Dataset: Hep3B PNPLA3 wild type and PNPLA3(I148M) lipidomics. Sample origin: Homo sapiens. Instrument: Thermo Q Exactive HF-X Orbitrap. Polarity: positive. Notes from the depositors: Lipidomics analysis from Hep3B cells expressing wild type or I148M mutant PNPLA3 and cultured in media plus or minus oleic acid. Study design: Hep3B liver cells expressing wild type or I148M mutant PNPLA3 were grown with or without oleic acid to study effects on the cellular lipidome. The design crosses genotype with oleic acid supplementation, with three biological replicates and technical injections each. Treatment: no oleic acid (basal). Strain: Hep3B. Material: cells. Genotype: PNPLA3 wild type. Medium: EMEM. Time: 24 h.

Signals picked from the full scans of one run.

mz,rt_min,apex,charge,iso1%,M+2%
233.2262,22.40,6.2e5,-,-,-
367.2849,22.40,6.1e5,-,-,-
219.7611,22.40,5.6e5,-,-,-
203.1792,22.40,5.3e5,-,-,-
219.5381,22.40,5.2e5,3,63,-
1000.9191,22.40,5.0e5,-,-,-
217.1949,22.40,4.9e5,-,-,-
746.6581,22.42,3.5e6,1,25,-
313.1431,22.42,1.4e6,-,-,-
902.8167,22.42,9.3e5,-,-,-
727.6727,22.42,7.0e5,-,-,-
231.0932,22.42,5.2e5,-,-,-
603.5334,22.43,8.7e5,-,-,-
1012.9257,22.45,3.3e6,1,69,-
689.6434,22.45,2.8e6,1,43,16
1006.8602,22.45,6.8e5,-,-,-
1933.8062,22.45,6.3e5,1,127,109
944.9006,22.45,5.3e5,1,69,-
714.6579,22.45,4.8e5,-,-,-
1018.9360,22.47,6.4e6,1,76,22
577.5183,22.47,2.7e6,1,52,-
704.6301,22.47,1.5e6,-,-,-
1005.9556,22.47,1.1e6,1,37,-
971.7108,22.47,8.9e5,-,-,-
954.2279,22.47,8.8e5,1,64,-
1907.7875,22.48,2.1e6,1,128,100
972.7269,22.48,6.2e5,-,-,-
408.3682,22.48,6.0e5,-,-,-
1267.1366,22.48,5.3e5,-,-,-
1629.5425,22.49,5.2e5,1,89,-
663.6281,22.51,4.5e6,1,42,-
1028.9627,22.51,1.9e6,1,83,-
1881.7724,22.51,1.7e6,1,110,85
800.7263,22.51,1.5e6,1,67,23
906.8851,22.51,1.1e6,1,46,-
945.3381,22.51,6.6e5,1,75,-
928.5632,22.51,6.5e5,1,71,-
710.6829,22.51,4.9e5,-,-,-
992.9208,22.52,5.5e6,1,61,22
957.8244,22.52,3.2e6,1,59,32
551.5031,22.52,2.4e6,1,37,-
1855.7547,22.52,1.3e6,1,116,87
736.5067,22.54,4.8e5,-,-,-
826.7423,22.55,8.0e5,1,57,-
1007.8996,22.55,7.0e5,-,-,-
986.8842,22.57,6.5e5,-,-,-
880.8697,22.57,5.8e5,1,62,-
1172.9594,22.57,5.0e5,1,84,36
996.9320,22.58,9.5e5,1,75,26
998.8913,22.63,5.1e5,-,-,-
947.9155,22.66,7.2e5,-,-,-
1000.9027,22.66,6.7e5,-,-,-
946.9152,22.66,6.1e5,-,-,-
750.7123,22.67,1.2e6,-,-,-
981.8832,22.69,1.7e6,1,73,-
1032.9520,22.69,8.4e5,1,84,26
997.8553,22.69,6.4e5,-,-,-
1042.9748,22.71,2.7e6,1,83,37
1263.1867,22.71,9.2e5,1,106,54
920.9002,22.72,5.3e6,1,65,22
647.6334,22.72,1.2e6,1,43,13
925.8558,22.72,5.4e5,1,76,-
955.8663,22.74,1.1e6,1,69,27
1092.9897,22.75,4.9e5,1,67,39
1212.9898,22.77,1.3e6,1,89,47
760.6752,22.77,6.7e5,-,-,-
724.6965,22.79,5.2e6,1,54,22
894.8844,22.79,3.2e6,1,65,21
621.6190,22.79,1.7e6,1,46,-
1436.3126,22.79,1.1e6,1,110,58
1066.9740,22.79,9.9e5,1,92,41
750.7123,22.81,1.2e6,1,68,36
776.7275,22.81,9.3e5,1,62,-
1457.3763,22.81,6.9e5,1,130,82
512.3007,22.86,7.8e5,-,-,-
1021.9125,22.88,1.9e6,1,63,25
1072.9841,22.88,8.2e5,1,78,32
1037.8872,22.88,6.7e5,1,59,22
802.7418,22.88,4.9e5,-,-,-
1040.9581,22.89,5.6e5,1,54,-
803.7452,22.89,4.8e5,-,-,-
1046.9680,22.92,2.9e6,1,86,33
717.6724,22.92,8.0e5,1,42,-
1011.8694,22.94,2.2e6,1,69,29
577.5184,22.94,1.1e6,1,46,-
1032.9870,22.94,9.1e5,1,66,26
1379.3279,22.97,2.5e6,1,97,66
698.6807,22.97,6.2e5,1,44,-
579.5347,22.97,5.5e5,1,31,-
1020.9521,22.98,2.8e6,1,62,23
691.6601,22.98,1.3e6,1,56,-
1030.9738,22.98,8.8e5,1,87,-
1645.5720,22.98,6.0e5,1,119,70
969.8821,23.00,5.9e6,1,68,22
986.8572,23.00,1.1e6,1,42,-
551.5037,23.00,8.5e5,1,43,-
1004.9579,23.15,3.8e6,1,71,26
1331.2499,23.18,1.7e6,1,116,62
1241.0207,23.18,7.4e5,1,91,41
778.7450,23.21,5.8e5,-,-,-
948.9305,23.23,8.8e5,1,70,24
978.9426,23.24,4.2e6,1,73,26
922.9152,23.31,7.7e5,1,74,29
1044.9896,23.32,1.8e6,1,83,-
757.6847,23.36,7.6e5,-,-,-
1492.3716,23.37,1.9e6,1,125,82
779.7404,23.37,1.0e6,1,50,-
808.7541,23.37,8.7e5,1,66,18
1104.0458,23.37,8.4e5,1,88,-
758.6771,23.37,5.1e5,-,-,-
1470.3955,23.37,4.9e5,1,141,90
1281.0521,23.40,2.5e6,1,102,48
1514.4382,23.40,9.6e5,1,78,44
1513.4373,23.40,6.0e5,-,-,-
1046.9942,23.40,5.3e5,-,-,-
778.7442,23.43,6.8e5,-,-,-
1023.9286,23.43,6.4e5,1,75,34
997.9130,23.52,1.1e6,1,81,26
1048.9839,23.52,5.6e5,1,81,30
343.1726,23.58,4.9e5,-,-,-
1435.3908,23.61,7.8e5,1,94,69
369.3515,23.63,3.1e6,1,29,-
986.8831,23.66,5.0e5,-,-,-
766.7433,23.69,4.7e5,1,62,-
1399.3125,23.73,8.4e5,1,103,61
234.0971,23.76,1.1e6,-,-,-
211.1328,23.84,8.2e5,-,-,-
1047.0042,23.90,7.0e5,1,86,-
717.6118,23.92,9.7e5,-,-,-
760.6757,23.92,6.6e5,-,-,-
780.7588,24.02,3.2e6,1,62,19
1548.4358,24.02,5.9e5,1,122,70
1543.4845,24.04,4.2e6,1,120,68
1020.9880,24.16,9.1e5,1,82,30
760.6895,24.25,8.3e5,-,-,-
285.1307,24.28,5.1e5,-,-,-
1491.4530,24.36,3.8e6,1,105,57
754.7433,24.36,1.0e6,1,57,15
1496.4051,24.36,5.9e5,1,94,64
567.4769,24.48,4.9e5,-,-,-
369.3513,24.75,7.2e5,1,31,-
761.6969,24.80,4.8e5,1,26,-
271.1514,24.83,1.7e6,-,-,-
504.0405,24.98,8.0e5,-,-,-
204.0979,24.99,6.0e5,-,-,-
707.6052,25.01,1.2e6,-,-,-
441.2973,25.01,6.0e5,1,28,-
707.4908,25.01,4.9e5,1,38,-
213.0869,25.02,1.5e6,-,-,-
217.1046,25.02,1.2e6,-,-,-
226.9515,25.04,5.1e6,1,4,-
294.9389,25.04,1.5e6,-,-,-
362.9262,25.04,1.3e6,-,-,-
430.9137,25.04,1.0e6,-,-,-
498.9011,25.04,6.5e5,-,-,-
288.9220,25.05,1.3e6,-,-,-
272.9443,25.05,9.2e5,1,14,12
242.9255,25.05,8.2e5,-,-,-
220.9347,25.05,7.7e5,-,-,-
356.9092,25.05,5.5e5,-,-,-
215.1252,25.05,5.4e5,-,-,-
340.9318,25.05,4.9e5,-,-,-
230.1238,25.07,1.7e6,1,12,14
249.1547,25.07,9.0e5,1,17,15
265.1323,25.07,5.5e5,-,-,-
204.9572,25.07,5.0e5,-,-,-
211.0927,25.08,5.8e5,-,-,-
205.0748,25.15,6.1e5,1,9,-
246.1013,25.16,2.8e6,1,10,-
227.0702,25.18,4.1e6,1,9,1
760.5846,25.18,9.0e5,1,52,15
285.2171,25.18,6.2e5,1,17,-
316.0015,25.20,7.0e5,1,9,-
732.5533,25.26,6.3e5,1,38,-
208.0393,25.31,1.8e6,1,8,-
